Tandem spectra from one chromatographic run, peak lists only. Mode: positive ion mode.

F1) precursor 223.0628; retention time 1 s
Peak m/z,Rel. Int.
55.0539,31
56.9643,59
57.0696,35
67.0537,48
69.0694,31
73.0462,224
79.0536,32
81.0693,40
83.0848,22
84.9591,53
91.0566,208
93.0361,21
93.0694,34
95.0847,50
107.0845,30
166.9434,26
167.0841,30
178.9473,24
191.0017,44
192.9631,85
207.0323,178
209.0106,1000
209.0340,29
210.0200,21
223.0627,130

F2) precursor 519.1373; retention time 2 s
Peak m/z,Rel. Int.
73.0461,245
91.0566,250
149.0439,223
167.0545,436
221.0839,21
223.0629,47
225.0417,76
239.0935,99
281.0502,112
283.0293,89
299.0606,1000
344.9754,237
359.0270,87
415.0352,91

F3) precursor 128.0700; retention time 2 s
Peak m/z,Rel. Int.
53.0382,86
54.0334,78
54.0415,33
55.0175,51
55.0538,258
56.0208,29
56.0490,53
57.0332,26
57.0443,101
58.0646,38
65.0381,79
67.0411,163
68.0490,51
70.0646,622
71.0484,41
72.0439,29
78.0459,29
80.0488,101
82.0362,32
82.0644,1000
83.0488,22
83.0723,33
84.0435,22
84.0803,24
86.0054,22
86.0595,28
100.0749,520
102.0455,39
110.0592,148
128.0700,495

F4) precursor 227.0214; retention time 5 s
Peak m/z,Rel. Int.
55.0539,130
56.9643,104
57.0694,106
67.0537,83
69.0693,133
83.0785,51
83.0846,89
84.9590,86
97.1006,55
156.0479,55
166.9442,180
171.0993,67
180.9625,66
184.9554,122
185.1333,80
192.9809,107
194.9395,80
209.0096,165
210.9895,195
211.0083,169
212.9499,62
227.0204,1000

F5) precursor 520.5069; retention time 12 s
Peak m/z,Rel. Int.
69.0695,40
73.0462,315
83.0850,62
91.0567,445
92.0559,43
107.9658,52
121.0995,44
149.0439,354
150.0458,60
167.0546,667
168.0549,171
169.0515,62
223.0627,79
225.0417,75
228.0217,42
239.0944,113
240.0966,49
264.2679,282
280.2624,132
281.0518,118
282.0503,71
284.0310,59
299.0608,1000
300.0611,841
301.0590,413
344.9751,181
345.9755,196
346.9734,106
359.0278,84
360.0262,90
361.0273,52
416.0364,148
417.0310,57
476.8784,40
502.4974,153
520.5067,69

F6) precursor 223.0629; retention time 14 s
Peak m/z,Rel. Int.
55.0541,22
56.9645,72
57.0697,21
67.0538,46
69.0696,26
73.0464,205
79.0538,26
81.0696,36
84.9592,46
91.0568,224
93.0695,38
95.0850,40
151.0237,26
169.0338,24
178.9466,22
180.9610,24
191.0012,72
192.9633,95
192.9812,24
207.0323,158
208.9595,25
208.9877,31
209.0108,1000
223.0627,100

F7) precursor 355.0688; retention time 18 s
Peak m/z,Rel. Int.
57.0698,23
61.0099,24
70.8836,23
72.0801,158
73.0462,653
74.0457,102
74.0498,50
91.0567,1000
92.0563,150
132.1027,20
159.2061,22
268.9778,52
269.9776,130
285.0084,247
285.9720,23
286.0093,694
311.2937,54
352.8076,24

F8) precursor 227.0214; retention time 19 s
Peak m/z,Rel. Int.
55.0537,180
56.9643,117
57.0693,93
63.0717,61
69.0693,141
71.0851,76
73.0278,64
79.0537,75
81.0689,72
83.0484,93
84.9590,139
97.1006,98
107.0851,90
109.1011,77
121.1005,81
143.0842,65
157.0998,64
166.9453,177
184.9550,93
192.9804,112
209.0102,166
210.9882,140
211.0084,126
216.9644,71
227.0204,1000

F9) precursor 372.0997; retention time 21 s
Peak m/z,Rel. Int.
61.0099,42
73.0462,588
74.0457,109
74.0499,66
91.0567,1000
92.0563,149
130.9890,45
268.9794,60
269.9781,141
285.0088,259
286.0092,611
300.0605,82
356.0707,214

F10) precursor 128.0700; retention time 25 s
Peak m/z,Rel. Int.
53.0382,92
54.0334,76
54.0415,42
55.0174,55
55.0538,280
56.0208,23
56.0489,41
57.0330,30
57.0442,101
58.0284,24
58.0648,25
65.0380,62
67.0410,146
68.0489,58
69.0328,23
70.0645,639
71.0484,40
72.0439,21
80.0487,100
82.0365,24
82.0644,1000
83.0486,27
83.0721,38
86.0051,22
86.0596,27
100.0749,503
102.0455,38
110.0312,26
110.0592,138
128.0700,483

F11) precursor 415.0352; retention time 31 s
Peak m/z,Rel. Int.
61.0098,27
73.0461,649
91.0565,912
295.1944,21
302.1431,40
313.2030,111
326.9662,76
331.2149,40
344.9750,1000
345.0244,26
398.4319,23
399.0042,20
415.0354,177

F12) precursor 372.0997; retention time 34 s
Peak m/z,Rel. Int.
57.0694,41
73.0462,619
74.0458,121
91.0567,1000
92.0563,154
95.0846,44
148.1191,40
149.0449,38
268.9774,57
269.9778,130
284.0321,40
285.0089,202
286.0092,584
300.0607,83
356.0692,190

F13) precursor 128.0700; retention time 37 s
Peak m/z,Rel. Int.
53.0382,90
54.0334,65
54.0417,26
55.0174,37
55.0538,266
56.0208,33
56.0490,35
57.0443,104
58.0648,38
65.0381,56
67.0412,145
68.0490,46
70.0646,602
71.0486,26
72.0439,28
80.0489,95
82.0361,28
82.0645,1000
83.0724,38
84.0803,31
86.0053,30
86.0594,42
100.0750,474
102.0457,49
110.0313,20
110.0593,122
128.0701,444

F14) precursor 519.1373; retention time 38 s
Peak m/z,Rel. Int.
73.0461,222
91.0565,280
149.0438,201
167.0544,419
223.0633,34
225.0419,68
239.0936,102
281.0506,116
283.0291,78
299.0606,1000
326.9666,24
344.9751,238
359.0272,86
415.0353,77

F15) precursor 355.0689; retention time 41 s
Peak m/z,Rel. Int.
57.0695,23
61.0100,40
72.0801,127
73.0462,656
74.0457,115
74.0498,69
90.0910,43
91.0567,1000
92.0562,120
268.9773,55
269.9779,142
285.0094,209
286.0091,623
304.0168,46
311.2935,64
340.0430,23

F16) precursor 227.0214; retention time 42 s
Peak m/z,Rel. Int.
55.0538,235
56.9645,87
57.0694,165
69.0693,168
79.0536,81
81.0690,116
83.0849,88
84.9587,115
95.0848,83
97.1004,79
166.9446,274
180.9607,100
184.9554,117
192.9805,182
194.9392,119
209.0106,179
210.9893,300
211.0090,148
225.0419,87
227.0204,1000

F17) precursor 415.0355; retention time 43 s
Peak m/z,Rel. Int.
61.0101,32
73.0461,686
91.0565,961
295.1932,25
302.1434,31
303.1441,25
313.2037,97
326.9646,51
331.2144,60
344.9753,1000
399.0040,29
415.0355,232

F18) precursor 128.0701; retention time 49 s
Peak m/z,Rel. Int.
51.9397,20
53.0382,101
54.0334,83
54.0416,37
55.0174,65
55.0538,306
56.0209,28
56.0490,45
57.0331,25
57.0443,108
58.0648,37
65.0381,69
67.0411,149
68.0489,47
70.0646,611
71.0486,41
72.0437,35
80.0488,97
82.0363,26
82.0645,1000
83.0486,27
83.0724,41
84.0802,30
86.0053,30
86.0592,50
92.0494,24
98.0595,20
100.0749,544
102.0456,35
110.0591,135
128.0700,502

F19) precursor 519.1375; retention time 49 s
Peak m/z,Rel. Int.
73.0461,197
91.0565,217
149.0438,191
167.0544,414
221.0819,22
223.0629,44
225.0417,50
239.0938,113
281.0510,113
283.0294,63
299.0606,1000
344.9754,237
359.0273,81
415.0357,74

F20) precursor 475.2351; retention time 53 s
Peak m/z,Rel. Int.
51.9731,43
73.0463,56
90.9756,69
91.0564,80
135.0020,1000
138.1565,45
158.9622,57
222.9917,97
241.0005,89
270.9763,124
335.1183,59
353.1255,182

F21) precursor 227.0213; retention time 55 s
Peak m/z,Rel. Int.
55.0538,117
56.9645,75
57.0694,198
69.0694,112
79.0540,88
83.0848,78
84.9590,122
91.0458,67
93.0691,70
109.1007,80
121.0998,75
166.9461,146
171.1164,102
184.9559,94
194.9404,91
209.0104,206
210.9899,160
211.0096,128
227.0204,1000

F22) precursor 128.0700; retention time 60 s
Peak m/z,Rel. Int.
53.0381,67
54.0333,68
54.0416,27
55.0174,35
55.0537,268
56.0208,26
56.0490,46
57.0330,28
57.0442,101
58.0645,35
65.0380,49
67.0410,139
67.0536,25
68.0489,46
70.0645,570
71.0485,30
72.0439,24
78.0458,23
80.0488,93
82.0643,1000
83.0484,22
83.0722,37
84.0437,25
84.0802,20
86.0053,20
86.0593,38
100.0748,509
102.0454,40
110.0303,23
110.0590,138
128.0699,479

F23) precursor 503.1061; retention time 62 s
Peak m/z,Rel. Int.
73.0462,438
85.9818,52
91.0566,532
107.9663,78
149.0439,468
150.0443,148
167.0545,907
168.0553,300
226.0418,57
239.0938,233
240.0938,118
281.0486,106
282.0510,101
284.0299,75
299.0607,814
300.0614,1000
327.2180,62
344.9748,257
345.9754,393
359.0283,111
360.0269,187
415.0355,111
416.0360,211

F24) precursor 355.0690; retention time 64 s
Peak m/z,Rel. Int.
57.0694,31
61.0101,27
69.0694,34
72.0802,145
73.0462,663
74.0457,88
74.0498,51
90.0911,47
91.0567,1000
92.0562,179
97.1005,25
162.0187,30
165.1338,25
250.9682,25
267.9970,40
268.9771,42
269.9780,126
285.0088,233
286.0093,754
311.2927,63

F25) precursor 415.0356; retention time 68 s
Peak m/z,Rel. Int.
61.0100,31
73.0461,706
91.0565,995
95.0845,26
149.0119,23
295.1932,49
302.1425,50
303.1454,34
313.2035,124
326.9654,74
331.2147,83
341.2354,30
344.9752,1000
378.7066,26
388.3132,22
415.0350,240

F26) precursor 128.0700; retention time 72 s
Peak m/z,Rel. Int.
53.0383,75
54.0335,64
54.0415,44
55.0175,40
55.0538,308
56.0209,24
56.0491,42
57.0332,27
57.0443,96
58.0283,24
58.0647,37
65.0381,80
67.0411,149
67.0537,20
68.0490,52
70.0646,613
71.0487,31
72.0440,20
78.0459,21
80.0489,93
82.0364,25
82.0645,1000
83.0486,22
83.0724,27
84.0438,25
84.0803,26
86.0055,27
86.0594,38
98.0592,29
100.0750,471
102.0455,41
110.0316,25
110.0593,137
128.0701,428

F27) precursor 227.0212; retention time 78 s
Peak m/z,Rel. Int.
55.0537,149
56.9643,115
57.0695,142
67.0538,78
69.0692,145
83.0848,98
84.9590,100
95.0853,60
97.1009,73
107.0849,62
136.8219,67
166.9449,180
184.9556,146
192.9797,91
194.9409,130
209.0098,190
210.9894,164
211.0083,155
227.0205,1000

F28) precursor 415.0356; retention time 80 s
Peak m/z,Rel. Int.
61.0101,26
73.0461,703
91.0565,984
125.8967,22
181.1815,21
295.1926,34
302.1419,42
313.2036,98
326.9654,71
331.2130,62
344.9259,23
344.9750,1000
345.0235,46
399.0111,31
415.0352,243

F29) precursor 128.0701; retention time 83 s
Peak m/z,Rel. Int.
53.0382,82
54.0335,73
54.0415,35
55.0175,41
55.0538,276
56.0209,39
56.0491,48
57.0333,30
57.0443,105
58.0285,21
58.0647,39
65.0381,71
67.0411,140
68.0490,55
70.0646,584
71.0487,26
72.0440,30
80.0489,94
82.0645,1000
83.0722,41
84.0801,38
86.0052,33
86.0594,41
98.0592,21
100.0750,511
102.0459,49
110.0593,142
128.0701,488

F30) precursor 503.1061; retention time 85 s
Peak m/z,Rel. Int.
73.0462,389
74.0458,73
91.0567,452
99.0441,41
149.0441,394
150.0447,150
156.9222,44
167.0546,1000
168.0551,366
239.0934,147
240.0943,111
281.0497,104
282.0511,132
284.0294,64
299.0606,770
300.0614,938
344.9759,150
345.9754,363
359.0263,66
360.0275,185
415.0384,76
416.0366,235

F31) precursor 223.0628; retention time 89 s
Peak m/z,Rel. Int.
55.0538,25
56.9643,42
67.0537,26
73.0462,229
81.0692,39
84.9594,33
91.0566,185
93.0692,29
95.0850,31
169.0336,26
191.0002,63
192.9632,56
207.0321,123
208.9874,20
209.0106,1000
214.9846,21
223.0627,99

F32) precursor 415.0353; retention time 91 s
Peak m/z,Rel. Int.
73.0461,690
91.0565,970
295.1944,25
302.1438,21
313.2036,104
326.9659,74
331.2150,52
344.9248,25
344.9752,1000
345.0235,34
399.0034,27
415.0353,231

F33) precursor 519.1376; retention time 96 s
Peak m/z,Rel. Int.
73.0464,225
91.0568,248
149.0441,221
167.0547,418
223.0627,51
225.0419,67
239.0938,86
281.0505,120
283.0290,78
299.0605,1000
326.9664,22
344.9749,240
359.0272,82
415.0357,74

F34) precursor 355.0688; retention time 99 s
Peak m/z,Rel. Int.
57.0696,26
61.0100,30
72.0802,159
73.0462,421
74.0458,65
74.0500,45
81.0695,20
91.0567,1000
92.0563,166
219.2101,24
224.0098,24
268.9776,58
269.9771,126
285.0086,253
286.0092,575
304.0188,30
311.2935,63

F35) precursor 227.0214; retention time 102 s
Peak m/z,Rel. Int.
55.0172,72
55.0538,216
56.9644,144
57.0695,169
67.0383,69
67.0536,109
69.0694,137
81.0690,97
83.0845,81
84.9591,138
91.0538,80
93.0694,98
95.0846,110
97.1006,121
107.0846,91
125.8678,65
132.0056,77
166.9451,193
171.1174,70
184.9547,84
192.9801,86
209.0104,127
210.9901,196
211.0093,131
212.9506,76
227.0203,1000

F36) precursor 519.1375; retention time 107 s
Peak m/z,Rel. Int.
73.0462,171
91.0565,208
149.0439,161
167.0545,436
223.0614,30
225.0420,64
239.0937,93
280.2603,22
281.0511,110
283.0292,73
299.0608,1000
299.1194,21
344.9752,221
359.0276,67
415.0375,83

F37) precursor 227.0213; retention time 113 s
Peak m/z,Rel. Int.
55.0537,186
56.9644,130
57.0695,173
67.0537,139
69.0695,138
79.0534,106
81.0693,99
84.9588,101
93.0692,76
97.1011,81
107.0574,79
107.0845,155
166.9444,157
171.1143,87
184.9547,111
185.0942,81
194.9383,125
209.0103,201
210.9897,273
211.0095,118
212.9502,102
227.0203,1000

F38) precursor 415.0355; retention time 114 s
Peak m/z,Rel. Int.
61.0100,39
62.9891,26
73.0461,681
91.0565,964
302.1432,40
313.2028,85
326.9659,77
331.2147,47
344.9751,1000
415.0352,253

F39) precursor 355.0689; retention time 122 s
Peak m/z,Rel. Int.
57.0696,23
61.0101,36
69.8968,24
72.0802,117
73.0462,608
74.0457,124
74.0497,40
77.0203,22
79.0205,27
81.0692,29
90.0909,22
91.0567,1000
92.0563,166
200.7598,21
266.9966,20
267.9981,24
268.9763,77
269.9768,119
285.0089,235
286.0090,602
300.2337,21
303.0199,25
304.0186,26
311.2938,71

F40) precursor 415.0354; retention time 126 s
Peak m/z,Rel. Int.
61.0101,26
73.0463,676
91.0568,950
302.1447,33
313.2026,117
326.9638,73
331.2149,46
344.9750,1000
345.0244,29
415.0351,203

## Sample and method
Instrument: Orbitrap Fusion Lumos
Run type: blank
Method: C18 HSS T3, positive mode
Dataset: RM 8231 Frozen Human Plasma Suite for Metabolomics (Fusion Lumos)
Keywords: metabolomics, reference material, plasma, high resolution, orbitrap, SRM
